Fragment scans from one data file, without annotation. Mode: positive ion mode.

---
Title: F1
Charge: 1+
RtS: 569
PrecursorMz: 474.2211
m_z: [343.350, 345.265, 429.213, 438.232, 455.278, 456.296, 457.355, 464.266, 465.008, 466.020]
rel_int: [17, 25, 19, 21, 59, 100, 50, 24, 34, 35]

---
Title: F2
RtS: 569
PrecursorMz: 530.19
m_z: [347.254, 348.263, 349.177, 365.157, 366.174, 367.227, 469.247, 511.224, 512.285, 528.606]
rel_int: [26, 32, 56, 33, 29, 86, 69, 100, 48, 43]

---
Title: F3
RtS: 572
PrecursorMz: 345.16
m_z: [118.139, 197.126, 255.295, 264.238, 326.192, 327.252, 328.260, 335.285, 336.072, 336.914]
rel_int: [26, 28, 31, 31, 78, 100, 66, 36, 97, 27]

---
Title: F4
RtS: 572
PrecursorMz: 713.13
m_z: [369.963, 527.307, 543.160, 565.438, 596.416, 598.395, 693.392, 694.406, 695.390, 696.436]
rel_int: [34, 76, 46, 26, 32, 28, 62, 100, 69, 46]

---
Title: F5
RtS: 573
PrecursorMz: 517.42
m_z: [264.316, 345.388, 354.317, 365.122, 426.217, 486.260, 498.294, 499.339, 500.302, 507.438]
rel_int: [26, 53, 50, 28, 24, 26, 100, 95, 30, 46]

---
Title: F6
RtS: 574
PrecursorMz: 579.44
m_z: [449.234, 450.332, 463.315, 465.459, 534.288, 535.212, 560.242, 561.318, 562.290, 569.650]
rel_int: [24, 35, 18, 25, 37, 17, 100, 74, 30, 29]

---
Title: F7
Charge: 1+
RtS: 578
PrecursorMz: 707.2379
m_z: [363.226, 543.309, 557.382, 590.375, 645.174, 685.480, 686.413, 687.343, 688.316, 689.376]
rel_int: [34, 64, 28, 25, 25, 51, 83, 100, 57, 30]

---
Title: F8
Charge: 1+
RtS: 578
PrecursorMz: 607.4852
m_z: [283.137, 418.384, 435.357, 493.358, 562.274, 571.314, 588.327, 589.282, 590.362, 597.729]
rel_int: [42, 29, 34, 37, 38, 32, 100, 69, 60, 42]

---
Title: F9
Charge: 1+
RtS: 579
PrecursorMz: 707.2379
m_z: [365.213, 366.183, 367.277, 592.369, 594.378, 689.361, 690.431, 691.306, 692.282, 699.374]
rel_int: [100, 88, 9, 3, 3, 6, 11, 9, 8, 3]

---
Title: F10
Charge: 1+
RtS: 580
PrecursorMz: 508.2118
m_z: [345.388, 347.265, 379.261, 426.492, 471.092, 489.277, 490.377, 491.387, 498.107, 499.169]
rel_int: [20, 100, 12, 13, 13, 41, 42, 13, 29, 22]

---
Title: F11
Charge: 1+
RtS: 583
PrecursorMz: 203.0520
m_z: [88.066, 112.080, 118.129, 130.117, 142.035, 143.148, 157.149, 158.137, 185.104, 186.186]
rel_int: [6, 18, 9, 13, 100, 27, 24, 35, 62, 11]

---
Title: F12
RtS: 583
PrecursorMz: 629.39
m_z: [467.325, 500.314, 513.283, 569.267, 584.236, 585.380, 610.326, 611.330, 612.387, 619.157]
rel_int: [31, 27, 47, 28, 30, 21, 100, 78, 26, 51]

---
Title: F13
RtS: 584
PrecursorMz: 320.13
m_z: [229.200, 260.235, 261.200, 273.275, 274.127, 283.253, 301.165, 302.214, 303.259, 311.387]
rel_int: [27, 21, 47, 7, 12, 7, 100, 47, 47, 8]

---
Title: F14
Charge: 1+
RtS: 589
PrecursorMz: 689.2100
m_z: [347.203, 365.189, 467.244, 509.257, 527.264, 528.245, 569.266, 629.275, 630.215, 671.387]
rel_int: [25, 24, 8, 55, 100, 9, 7, 69, 8, 15]

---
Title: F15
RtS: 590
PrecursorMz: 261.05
m_z: [147.155, 148.074, 197.228, 214.199, 217.161, 225.244, 242.200, 243.202, 244.085, 251.883]
rel_int: [37, 18, 10, 8, 7, 7, 87, 100, 28, 7]

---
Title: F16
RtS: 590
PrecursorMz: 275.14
m_z: [156.116, 157.089, 158.110, 175.165, 215.204, 256.212, 257.242, 258.214, 265.188, 266.035]
rel_int: [18, 49, 22, 74, 20, 91, 100, 23, 31, 19]

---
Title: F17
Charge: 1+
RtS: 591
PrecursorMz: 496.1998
m_z: [348.338, 382.313, 396.171, 437.496, 438.492, 477.224, 478.151, 479.154, 482.228, 486.039]
rel_int: [33, 32, 45, 33, 31, 98, 100, 46, 31, 55]

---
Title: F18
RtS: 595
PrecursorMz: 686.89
m_z: [434.353, 515.411, 557.262, 570.316, 588.241, 641.370, 643.320, 667.385, 668.330, 669.402]
rel_int: [17, 19, 20, 17, 17, 26, 26, 100, 83, 56]

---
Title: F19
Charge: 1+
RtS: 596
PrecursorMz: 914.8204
m_z: [591.338, 645.406, 646.542, 671.392, 673.504, 794.075, 870.234, 895.403, 896.385, 897.721]
rel_int: [11, 100, 16, 12, 35, 9, 10, 33, 27, 19]

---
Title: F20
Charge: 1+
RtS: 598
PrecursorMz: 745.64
m_z: [599.287, 616.323, 617.348, 631.544, 701.318, 702.349, 726.400, 727.440, 728.402, 729.441]
rel_int: [26, 18, 19, 22, 19, 19, 63, 100, 75, 23]

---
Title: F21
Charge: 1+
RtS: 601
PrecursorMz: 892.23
m_z: [549.073, 607.223, 689.309, 777.399, 846.531, 848.457, 872.560, 873.484, 874.462, 875.460]
rel_int: [33, 24, 35, 22, 28, 22, 57, 94, 100, 48]

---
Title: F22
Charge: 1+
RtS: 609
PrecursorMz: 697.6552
m_z: [527.287, 528.198, 649.967, 650.939, 652.028, 678.105, 679.158, 680.229, 686.866, 687.870]
rel_int: [43, 18, 16, 43, 23, 52, 100, 47, 23, 36]

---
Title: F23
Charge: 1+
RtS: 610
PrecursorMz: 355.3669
m_z: [264.272, 267.105, 273.327, 287.015, 309.058, 311.005, 319.326, 324.274, 336.284, 337.203]
rel_int: [51, 48, 64, 14, 21, 11, 21, 16, 48, 100]

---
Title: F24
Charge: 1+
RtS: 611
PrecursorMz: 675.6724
m_z: [338.355, 339.409, 344.330, 425.374, 506.230, 515.165, 587.175, 596.543, 658.369, 659.297]
rel_int: [99, 100, 9, 11, 8, 15, 9, 21, 10, 14]

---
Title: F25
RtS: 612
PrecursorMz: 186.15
m_z: [139.172, 141.008, 141.965, 143.963, 145.021, 155.061, 157.128, 167.155, 168.073, 169.102]
rel_int: [47, 46, 21, 39, 33, 33, 26, 94, 64, 100]

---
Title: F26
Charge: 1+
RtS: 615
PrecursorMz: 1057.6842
m_z: [741.589, 742.597, 813.557, 814.553, 944.697, 945.795, 985.700, 1029.770, 1039.737, 1040.748]
rel_int: [31, 10, 100, 36, 48, 15, 11, 9, 10, 21]

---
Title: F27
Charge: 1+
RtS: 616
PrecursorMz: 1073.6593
m_z: [731.553, 757.609, 829.485, 830.532, 960.596, 961.676, 1001.686, 1045.589, 1055.853, 1056.701]
rel_int: [5, 19, 100, 12, 38, 4, 12, 7, 7, 11]

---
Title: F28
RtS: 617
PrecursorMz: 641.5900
m_z: [455.208, 472.116, 527.237, 551.718, 596.356, 597.305, 622.258, 623.213, 624.195, 625.104]
rel_int: [30, 46, 33, 58, 50, 30, 100, 96, 40, 29]

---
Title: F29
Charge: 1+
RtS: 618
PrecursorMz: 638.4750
m_z: [261.979, 431.034, 446.766, 451.972, 453.037, 468.970, 619.071, 619.933, 620.681, 621.319]
rel_int: [15, 54, 10, 10, 100, 18, 13, 31, 14, 11]

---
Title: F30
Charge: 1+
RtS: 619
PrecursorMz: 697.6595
m_z: [551.148, 552.149, 584.395, 585.394, 638.585, 654.292, 655.267, 680.391, 681.357, 682.485]
rel_int: [33, 41, 25, 22, 30, 25, 22, 100, 93, 28]

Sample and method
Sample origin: Bacillus
Mass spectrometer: LTQ FT
Material: bacterial colony
Method: nanoDESI LTQ FT
Study: MS/MS networking guided analysis of molecule and gene cluster families - Figure 1
